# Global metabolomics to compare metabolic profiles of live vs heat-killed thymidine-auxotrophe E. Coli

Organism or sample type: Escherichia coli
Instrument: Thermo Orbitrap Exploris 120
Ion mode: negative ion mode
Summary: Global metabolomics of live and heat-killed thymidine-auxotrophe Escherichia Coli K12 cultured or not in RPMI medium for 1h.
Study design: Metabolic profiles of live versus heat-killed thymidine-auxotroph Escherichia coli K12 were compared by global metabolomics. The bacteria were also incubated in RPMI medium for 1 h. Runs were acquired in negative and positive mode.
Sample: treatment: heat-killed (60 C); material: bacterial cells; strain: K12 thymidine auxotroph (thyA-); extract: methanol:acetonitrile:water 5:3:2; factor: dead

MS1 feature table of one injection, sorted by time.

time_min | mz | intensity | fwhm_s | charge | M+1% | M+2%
4.31 | 89.024 | 1.8e5 | 6 | - | - | -
4.32 | 161.894 | 3.4e5 | 12 | - | - | -
4.32 | 156.895 | 4.6e5 | 4 | - | - | -
4.33 | 109.041 | 8.7e4 | 6 | - | - | -
4.33 | 94.981 | 1.8e5 | 2 | - | - | -
4.34 | 159.894 | 5.1e5 | 3 | - | - | -
4.34 | 80.002 | 1.1e5 | 9 | - | - | -
4.36 | 156.895 | 4.6e5 | 2 | - | - | -
4.36 | 234.872 | 4.0e5 | 1 | - | - | -
4.36 | 121.030 | 9.3e4 | 16 | - | - | -
4.36 | 103.040 | 1.9e5 | 7 | - | - | -
4.37 | 127.001 | 3.6e5 | 2 | - | - | -
4.38 | 141.017 | 6.6e5 | 2 | - | - | -
4.38 | 99.007 | 9.5e4 | 1 | - | - | -
4.38 | 159.894 | 5.2e5 | 2 | - | - | -
4.38 | 234.872 | 4.0e5 | 2 | - | - | -
4.39 | 97.041 | 5.5e4 | 13 | - | - | -
4.40 | 160.893 | 5.3e5 | 3 | - | - | -
4.40 | 89.024 | 1.8e5 | 4 | - | - | -
4.41 | 126.965 | 5.8e5 | 9 | - | - | -
4.41 | 112.986 | 1.7e5 | 2 | - | - | -
4.41 | 89.024 | 1.7e5 | 2 | - | - | -
4.42 | 94.981 | 1.9e5 | 1 | - | - | -
4.42 | 240.871 | 6.4e5 | 19 | - | - | -
4.42 | 159.894 | 4.9e5 | 4 | - | - | -
4.43 | 127.001 | 3.7e5 | 6 | - | - | -
4.43 | 80.002 | 1.1e5 | 2 | - | - | -
4.43 | 136.892 | 4.4e5 | 3 | - | - | -
4.43 | 112.986 | 1.8e5 | 2 | - | - | -
4.44 | 94.981 | 1.9e5 | 1 | - | - | -
4.44 | 156.895 | 4.8e5 | 9 | - | - | -
4.44 | 234.872 | 3.9e5 | 3 | - | - | -
4.45 | 89.024 | 1.7e5 | 1 | - | - | -
4.45 | 121.030 | 8.9e4 | 11 | - | - | -
4.46 | 101.024 | 1.4e5 | 26 | - | - | -
4.47 | 83.025 | 3.6e5 | 33 | - | - | -
4.47 | 109.041 | 8.1e4 | 4 | - | - | -
4.47 | 234.872 | 3.7e5 | 3 | - | - | -
4.47 | 103.040 | 1.9e5 | 2 | - | - | -
4.47 | 112.986 | 1.9e5 | 6 | - | - | -
4.47 | 112.999 | 1.1e5 | 15 | - | - | -
4.48 | 89.024 | 1.9e5 | 8 | - | - | -
4.48 | 93.021 | 1.6e5 | 6 | - | - | -
4.48 | 116.972 | 1.1e5 | 23 | - | - | -
4.49 | 159.894 | 4.8e5 | 1 | - | - | -
4.49 | 136.892 | 4.2e5 | 4 | - | - | -
4.49 | 127.001 | 3.4e5 | 2 | - | - | -
4.49 | 126.965 | 5.6e5 | 2 | - | - | -
4.49 | 160.893 | 5.1e5 | 2 | - | - | -
4.50 | 98.025 | 9.1e4 | 22 | - | - | -
4.51 | 94.981 | 1.8e5 | 2 | - | - | -
4.52 | 141.017 | 5.8e5 | 4 | - | - | -
4.52 | 126.965 | 5.6e5 | 2 | - | - | -
4.52 | 80.002 | 1.0e5 | 6 | - | - | -
4.52 | 159.894 | 4.7e5 | 2 | - | - | -
4.52 | 234.872 | 3.7e5 | 2 | - | - | -
4.53 | 162.893 | 7.1e5 | 3 | - | - | -
4.53 | 127.001 | 3.4e5 | 3 | - | - | -
4.54 | 112.015 | 9.3e4 | 15 | - | - | -
4.54 | 103.040 | 1.9e5 | 6 | - | - | -
4.55 | 159.894 | 4.6e5 | 6 | - | - | -
4.56 | 126.965 | 6.1e5 | 1 | - | - | -
4.56 | 94.981 | 1.7e5 | 3 | - | - | -
4.56 | 80.002 | 1.1e5 | 4 | - | - | -
4.57 | 160.893 | 4.9e5 | 1 | - | - | -
4.57 | 234.872 | 3.3e5 | 2 | - | - | -
4.57 | 66.010 | 1.8e5 | 5 | - | - | -
4.58 | 126.965 | 5.4e5 | 1 | - | - | -
4.59 | 112.986 | 1.7e5 | 2 | - | - | -
4.59 | 136.892 | 3.9e5 | 7 | - | - | -
4.60 | 162.893 | 6.9e5 | 3 | - | - | -
4.60 | 103.040 | 1.8e5 | 1 | - | - | -
4.61 | 89.024 | 1.8e5 | 2 | - | - | -
4.62 | 98.025 | 8.9e4 | 2 | - | - | -
4.62 | 162.893 | 7.0e5 | 1 | - | - | -
4.62 | 141.017 | 6.0e5 | 4 | - | - | -
4.62 | 126.965 | 5.7e5 | 5 | - | - | -
4.62 | 156.895 | 4.3e5 | 3 | - | - | -
4.62 | 127.001 | 3.8e5 | 5 | - | - | -
4.62 | 234.872 | 3.4e5 | 4 | - | - | -
4.62 | 161.894 | 2.9e5 | 3 | - | - | -
4.63 | 112.986 | 1.8e5 | 3 | - | - | -
4.63 | 93.021 | 1.6e5 | 6 | - | - | -
4.63 | 109.041 | 8.9e4 | 14 | - | - | -
4.63 | 97.041 | 5.3e4 | 24 | - | - | -
4.64 | 160.893 | 4.6e5 | 1 | - | - | -
4.64 | 159.894 | 4.6e5 | 5 | - | - | -
4.64 | 103.040 | 1.8e5 | 2 | - | - | -
4.64 | 75.009 | 1.2e5 | 26 | - | - | -
4.65 | 234.872 | 3.3e5 | 5 | - | - | -
4.65 | 89.024 | 1.6e5 | 3 | - | - | -
4.67 | 103.040 | 1.7e5 | 1 | - | - | -
4.67 | 126.965 | 5.5e5 | 3 | - | - | -
4.67 | 121.030 | 9.4e4 | 18 | - | - | -
4.68 | 94.981 | 1.6e5 | 1 | - | - | -
4.68 | 136.892 | 3.1e5 | 3 | - | - | -
4.68 | 160.893 | 4.4e5 | 5 | - | - | -
4.68 | 93.021 | 1.5e5 | 3 | - | - | -
4.70 | 141.017 | 6.0e5 | 3 | - | - | -
4.70 | 117.929 | 2.9e5 | 24 | - | - | -
